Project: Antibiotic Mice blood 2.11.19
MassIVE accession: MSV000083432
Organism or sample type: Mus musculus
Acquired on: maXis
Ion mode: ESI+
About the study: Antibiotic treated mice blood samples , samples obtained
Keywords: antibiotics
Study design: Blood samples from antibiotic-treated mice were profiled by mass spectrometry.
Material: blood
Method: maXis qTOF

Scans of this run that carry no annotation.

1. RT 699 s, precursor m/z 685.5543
msms = [
    (95.0885, 5.2),
    (118.9581, 5.6),
    (222.8872, 5.4),
    (299.0769, 4.9),
    (317.2057, 100.0),
    (318.2095, 12.2),
    (319.2286, 7.0),
    (359.0239, 6.4)
]

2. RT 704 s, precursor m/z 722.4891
msms = [
    (353.2293, 7.1),
    (439.2003, 10.6),
    (495.2637, 69.8),
    (496.2674, 33.6),
    (497.2825, 7.8),
    (551.3287, 100.0),
    (552.3328, 36.2),
    (553.3328, 9.4),
    (607.3920, 87.0),
    (608.3948, 32.1),
    (609.3971, 12.4),
    (663.4528, 71.7),
    (664.4579, 39.7),
    (665.3735, 6.0),
    (665.4691, 13.1),
    (685.4333, 59.2),
    (686.4369, 6.9),
    (719.5536, 7.2)
]

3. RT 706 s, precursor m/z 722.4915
msms = [
    (353.2259, 3.0),
    (439.1547, 2.5),
    (439.2080, 12.0),
    (495.2645, 74.6),
    (496.2681, 21.2),
    (497.2603, 3.1),
    (551.3283, 100.0),
    (552.2790, 4.4),
    (552.3320, 33.9),
    (553.3408, 6.0),
    (607.3925, 82.3),
    (608.3961, 34.1),
    (609.3924, 5.4),
    (663.4576, 53.6),
    (664.4573, 26.4),
    (665.4650, 6.1),
    (685.4345, 38.1),
    (686.4363, 5.0)
]

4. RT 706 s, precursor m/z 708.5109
msms = [
    (81.0728, 5.4),
    (145.1044, 5.8),
    (149.1373, 6.2),
    (439.2097, 9.1),
    (495.2599, 43.6),
    (496.2666, 15.7),
    (551.3329, 66.6),
    (552.2981, 9.8),
    (552.3353, 24.0),
    (553.3376, 6.0),
    (607.3936, 100.0),
    (608.4097, 32.3),
    (609.3972, 6.9),
    (663.3493, 8.6),
    (663.4531, 99.0),
    (664.3674, 7.6),
    (664.4549, 34.7),
    (708.5008, 6.1)
]

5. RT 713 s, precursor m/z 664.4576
msms = [
    (147.1187, 17.3),
    (161.1311, 8.4),
    (201.1613, 9.1),
    (229.2019, 8.4),
    (233.2271, 7.9),
    (235.2421, 9.9),
    (243.2279, 8.4),
    (259.2406, 9.1),
    (277.2135, 29.6),
    (278.2227, 13.5),
    (295.2280, 24.0),
    (369.3518, 100.0),
    (370.3511, 57.2),
    (495.2703, 10.7),
    (551.3297, 17.7),
    (552.3204, 8.1),
    (607.3983, 18.8),
    (608.3801, 10.9)
]

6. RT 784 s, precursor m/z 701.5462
msms = [
    (80.9447, 2.9),
    (149.1258, 2.6),
    (152.1477, 3.4),
    (160.9804, 2.7),
    (184.0773, 6.5),
    (234.2383, 2.5),
    (266.9594, 2.6),
    (333.1382, 2.6),
    (333.2021, 100.0),
    (334.2064, 24.5),
    (335.2218, 12.3),
    (337.2291, 2.4),
    (355.0656, 2.6),
    (369.2963, 2.6),
    (699.5363, 3.5),
    (701.5507, 32.3)
]

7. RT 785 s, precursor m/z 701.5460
msms = [
    (96.0888, 2.4),
    (121.0969, 2.5),
    (149.1267, 3.0),
    (179.1874, 2.6),
    (184.0791, 3.9),
    (186.0775, 2.2),
    (203.1763, 2.8),
    (223.0312, 2.9),
    (333.2026, 100.0),
    (334.2060, 8.1),
    (335.2144, 11.4),
    (336.2112, 2.4),
    (484.2762, 2.7),
    (701.5450, 28.0)
]

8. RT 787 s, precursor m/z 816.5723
msms = [
    (120.9609, 6.0),
    (157.1062, 5.6),
    (163.9916, 12.7),
    (164.0096, 10.4),
    (184.0712, 100.0),
    (185.0744, 11.3),
    (186.0555, 5.3),
    (239.1550, 5.3),
    (252.1535, 5.7),
    (285.1298, 6.3),
    (333.2004, 20.7),
    (537.4359, 6.0),
    (637.4091, 5.2),
    (701.5513, 16.1),
    (702.4941, 5.2),
    (753.4857, 6.4),
    (814.5798, 6.7),
    (816.5626, 10.8)
]

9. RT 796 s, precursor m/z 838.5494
msms = [
    (86.0910, 7.5),
    (125.0000, 9.7),
    (146.9787, 9.3),
    (163.1406, 5.9),
    (167.0374, 6.1),
    (172.1165, 5.9),
    (184.0732, 100.0),
    (185.0756, 12.7),
    (200.1398, 5.9),
    (311.2151, 6.2),
    (649.5357, 8.0),
    (651.5316, 13.3),
    (652.5281, 18.7),
    (655.4897, 22.2),
    (656.4852, 8.3),
    (779.5045, 11.2),
    (780.5433, 13.2),
    (838.5513, 7.5)
]

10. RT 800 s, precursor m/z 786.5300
msms = [
    (125.0003, 8.3),
    (175.1109, 4.9),
    (184.0708, 100.0),
    (443.2558, 4.8),
    (469.0889, 6.4),
    (478.3263, 33.8),
    (479.3343, 5.9),
    (499.6587, 4.7),
    (502.3318, 46.5),
    (503.3350, 13.4),
    (504.3339, 9.0),
    (520.2379, 5.9),
    (575.5084, 9.1),
    (576.5036, 5.9),
    (589.5919, 4.9),
    (601.7433, 6.0),
    (783.5428, 5.8),
    (784.5829, 17.5)
]

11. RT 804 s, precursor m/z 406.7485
msms = [
    (86.0970, 13.4),
    (95.0841, 7.0),
    (124.9992, 20.3),
    (163.0146, 26.0),
    (181.0236, 9.4),
    (184.0728, 40.5),
    (189.0040, 13.7),
    (205.0196, 7.8),
    (255.0669, 10.6),
    (331.1366, 7.4),
    (333.1540, 25.5),
    (334.1678, 19.5),
    (335.1659, 100.0),
    (336.1728, 17.2),
    (337.1711, 7.6),
    (351.1600, 10.3),
    (352.1785, 9.3),
    (353.1739, 10.5)
]

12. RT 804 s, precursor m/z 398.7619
msms = [
    (63.0632, 5.0),
    (115.9590, 18.0),
    (125.0011, 14.0),
    (133.9690, 14.9),
    (163.0138, 7.3),
    (184.0678, 18.3),
    (240.1106, 6.7),
    (309.1544, 5.0),
    (313.1964, 13.9),
    (319.1915, 30.1),
    (320.1946, 5.3),
    (326.9821, 6.1),
    (330.9815, 5.7),
    (331.2139, 9.6),
    (337.2039, 100.0),
    (338.2071, 22.1),
    (356.2159, 6.9),
    (374.8329, 5.0)
]
